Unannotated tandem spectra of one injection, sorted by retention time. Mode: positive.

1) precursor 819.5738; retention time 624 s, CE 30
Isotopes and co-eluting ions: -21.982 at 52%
> 86.096/5
> 125.000/3
> 146.981/2
> 184.073/100
> 647.502/2

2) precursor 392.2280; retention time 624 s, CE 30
> 71.085/12
> 149.023/100
> 150.027/36
> 174.026/10
> 288.922/10

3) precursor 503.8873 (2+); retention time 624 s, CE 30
> 108.570/65
> 108.678/61
> 114.487/60
> 123.116/73
> 149.196/66
> 340.323/100
> 344.597/66
> 409.572/72
> 431.093/69
> 503.888/86
> 823.595/83
> 838.817/70
> 924.496/67

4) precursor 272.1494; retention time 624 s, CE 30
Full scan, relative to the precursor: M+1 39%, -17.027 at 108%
> 56.059/73
> 111.045/100
> 118.133/68
> 167.108/73

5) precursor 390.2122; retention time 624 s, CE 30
> 54.193/18
> 147.290/21
> 149.023/100

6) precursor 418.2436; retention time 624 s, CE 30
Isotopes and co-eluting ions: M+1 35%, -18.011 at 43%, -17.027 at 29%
> 50.621/100
> 79.414/87
> 80.964/71
> 140.402/71
> 146.881/71
> 155.350/81
> 176.213/73
> 211.483/75

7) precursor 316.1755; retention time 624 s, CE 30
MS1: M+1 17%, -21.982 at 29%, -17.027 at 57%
> 74.601/100

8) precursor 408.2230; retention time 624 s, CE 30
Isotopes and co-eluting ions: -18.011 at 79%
> 53.112/79
> 102.670/89
> 106.217/100
> 106.342/80
> 126.975/94
> 196.194/92
> 233.573/84

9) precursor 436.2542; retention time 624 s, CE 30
> 63.802/86
> 84.921/82
> 353.454/100

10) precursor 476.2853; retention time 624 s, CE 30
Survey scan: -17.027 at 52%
> 74.626/100
> 76.847/90
> 77.385/97
> 84.138/89
> 89.948/88
> 137.528/100
> 154.101/93
> 169.085/91

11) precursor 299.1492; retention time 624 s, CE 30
> 88.536/86
> 89.195/87
> 135.045/90
> 174.945/92
> 195.776/92
> 199.375/100

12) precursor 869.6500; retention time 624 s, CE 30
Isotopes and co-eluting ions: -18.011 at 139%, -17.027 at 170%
> 184.073/100
> 203.788/17
> 279.317/15
> 626.703/18

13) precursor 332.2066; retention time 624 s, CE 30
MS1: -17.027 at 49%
> 112.879/100
> 196.180/89
> 196.203/87
> 204.968/93
> 316.190/94

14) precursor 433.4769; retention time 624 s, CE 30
> 89.152/99
> 90.081/86
> 95.818/100
> 288.703/88

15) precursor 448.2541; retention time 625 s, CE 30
> 98.192/90
> 98.265/93
> 172.251/93
> 255.977/100

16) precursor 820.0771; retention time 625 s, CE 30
> 86.096/4
> 184.073/100

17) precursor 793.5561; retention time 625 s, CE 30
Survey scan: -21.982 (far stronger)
> 86.096/4
> 184.073/100

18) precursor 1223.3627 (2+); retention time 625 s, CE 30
> 184.073/100
> 261.887/4
> 352.199/4
> 389.190/5
> 504.344/11
> 526.328/13
> 625.517/6
> 647.501/32
> 648.502/5
> 771.494/19
> 772.495/7
> 808.589/13
> 809.585/5
> 830.567/30
> 831.564/8
> 1289.966/6

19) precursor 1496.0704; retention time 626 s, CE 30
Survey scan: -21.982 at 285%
> 184.073/100
> 199.125/9
> 245.783/10
> 439.667/10
> 641.505/9
> 934.321/9

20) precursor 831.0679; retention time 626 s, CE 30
> 95.085/3
> 119.085/2
> 121.101/2
> 146.982/100
> 184.073/3
> 489.237/5
> 625.518/20
> 626.522/9
> 647.501/88
> 648.504/41
> 771.494/29
> 772.497/17

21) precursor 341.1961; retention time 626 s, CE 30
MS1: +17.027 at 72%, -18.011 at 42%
> 65.155/99
> 80.340/92
> 84.599/91
> 101.230/95
> 107.414/86
> 122.249/100

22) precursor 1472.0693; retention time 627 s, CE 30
> 184.073/100
> 342.672/5
> 368.741/5
> 808.595/9

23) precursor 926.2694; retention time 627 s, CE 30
> 184.073/100
> 199.203/2
> 285.012/4
> 296.137/3
> 300.013/4
> 301.014/6
> 302.010/5
> 355.070/5
> 504.345/5
> 526.328/8
> 527.336/4
> 808.586/4

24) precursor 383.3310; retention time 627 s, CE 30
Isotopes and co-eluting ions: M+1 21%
> 66.961/42
> 98.105/41
> 272.070/39
> 378.281/38
> 383.330/100

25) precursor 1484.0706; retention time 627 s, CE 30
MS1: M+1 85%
> 184.073/100
> 808.579/13
> 1224.489/2

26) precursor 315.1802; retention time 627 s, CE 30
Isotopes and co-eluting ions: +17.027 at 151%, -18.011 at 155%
> 115.085/92
> 138.828/97
> 145.064/92
> 267.091/100

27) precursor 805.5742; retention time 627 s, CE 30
> 86.096/12
> 146.982/20
> 184.073/100
> 184.093/9
> 312.672/6
> 589.524/13
> 621.480/9
> 622.488/21

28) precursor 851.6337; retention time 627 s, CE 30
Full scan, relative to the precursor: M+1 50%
> 123.117/12
> 152.131/6
> 184.074/14
> 202.108/15
> 284.186/19
> 311.294/11
> 368.352/100
> 402.219/10
> 651.532/25
> 851.634/56

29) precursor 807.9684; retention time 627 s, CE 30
> 86.096/3
> 184.073/100

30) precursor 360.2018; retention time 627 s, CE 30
> 125.306/100
> 196.938/93

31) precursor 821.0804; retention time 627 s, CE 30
> 86.096/4
> 184.073/100
> 185.076/4

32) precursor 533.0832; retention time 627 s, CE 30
> 159.591/99
> 163.399/99
> 390.724/100

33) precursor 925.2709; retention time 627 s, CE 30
> 110.019/3
> 184.073/100
> 300.014/14
> 301.012/7
> 355.070/5
> 356.072/4
> 359.027/4
> 504.347/7
> 526.332/10
> 808.587/7

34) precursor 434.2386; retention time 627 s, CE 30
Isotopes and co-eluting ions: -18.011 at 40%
> 52.081/72
> 88.112/100
> 185.120/75
> 375.389/89

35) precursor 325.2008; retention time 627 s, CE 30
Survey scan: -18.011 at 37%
> 52.380/85
> 54.976/90
> 69.783/100
> 71.592/97
> 87.317/93
> 164.745/89

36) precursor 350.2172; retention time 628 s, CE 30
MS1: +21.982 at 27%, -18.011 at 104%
> 50.172/89
> 66.373/80
> 71.013/86
> 101.777/95
> 153.808/100

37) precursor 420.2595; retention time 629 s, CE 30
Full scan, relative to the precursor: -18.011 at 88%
> 77.005/84
> 82.531/92
> 97.851/86
> 153.047/98
> 336.956/100

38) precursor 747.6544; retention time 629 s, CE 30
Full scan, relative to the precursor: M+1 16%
> 97.102/36
> 111.117/44
> 113.060/62
> 184.073/100
> 499.305/31
> 539.174/46

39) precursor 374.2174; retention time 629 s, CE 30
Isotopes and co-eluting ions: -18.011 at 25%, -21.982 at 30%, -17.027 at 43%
> 50.042/91
> 51.146/92
> 52.995/82
> 66.604/87
> 68.600/87
> 79.055/80
> 79.774/100
> 97.806/88
> 152.556/85

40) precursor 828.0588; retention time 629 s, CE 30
> 184.073/100
> 184.093/6
> 526.332/5
> 645.492/5
> 770.575/9

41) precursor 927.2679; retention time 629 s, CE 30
> 184.073/100
> 185.077/11
> 302.010/10
> 337.915/7
> 526.332/7

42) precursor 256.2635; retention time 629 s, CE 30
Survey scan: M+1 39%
> 256.264/100

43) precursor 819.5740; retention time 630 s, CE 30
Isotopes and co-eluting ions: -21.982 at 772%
> 86.096/4
> 184.073/100

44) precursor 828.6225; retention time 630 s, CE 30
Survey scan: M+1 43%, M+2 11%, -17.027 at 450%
> 184.073/100
> 679.189/2
> 770.568/6

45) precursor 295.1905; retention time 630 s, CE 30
> 98.530/94
> 173.369/87
> 192.934/100

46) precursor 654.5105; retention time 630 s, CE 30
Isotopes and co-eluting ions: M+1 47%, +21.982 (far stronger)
> 81.070/100
> 83.656/87
> 100.759/97
> 118.818/83
> 146.374/75
> 183.490/74
> 538.684/79

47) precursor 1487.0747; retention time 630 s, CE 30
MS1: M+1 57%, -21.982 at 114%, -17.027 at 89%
> 184.073/100
> 185.076/17
> 303.204/10
> 380.026/10
> 720.323/9

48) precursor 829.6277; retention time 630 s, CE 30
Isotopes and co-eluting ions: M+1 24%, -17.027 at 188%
> 112.098/2
> 146.982/76
> 184.073/79
> 184.093/4
> 185.077/5
> 407.672/2
> 409.919/2
> 489.244/3
> 505.927/3
> 625.519/17
> 647.501/100
> 732.517/2
> 771.490/35

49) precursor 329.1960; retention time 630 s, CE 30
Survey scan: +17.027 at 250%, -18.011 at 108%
> 66.365/98
> 78.516/92
> 90.610/100
> 159.400/88
> 170.361/91
> 250.415/96

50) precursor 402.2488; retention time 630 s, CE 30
> 66.078/92
> 79.925/97
> 210.229/91
> 219.117/100

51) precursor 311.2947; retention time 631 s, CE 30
> 74.994/100
> 160.002/84
> 165.052/87
> 195.098/89
> 244.073/83

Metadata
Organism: Caenorhabditis elegans
MS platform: Thermo Orbitrap ID-X Tribrid
Study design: Lipidomics of C. elegans comparing wild type, osm-8 null mutants and osm-8; ptr-23 double mutants grown under isotonic conditions. The study asks how skin-expressed osm-8 and ptr-23 alter lysosomal lipids such as BMP.
Method: positive mode lipidomics, C18
Genotype: wild type
Time: day 1 adult
Medium: NGM plates with OP50, 51 mM NaCl
Material: whole worms (day 1 adults)
Data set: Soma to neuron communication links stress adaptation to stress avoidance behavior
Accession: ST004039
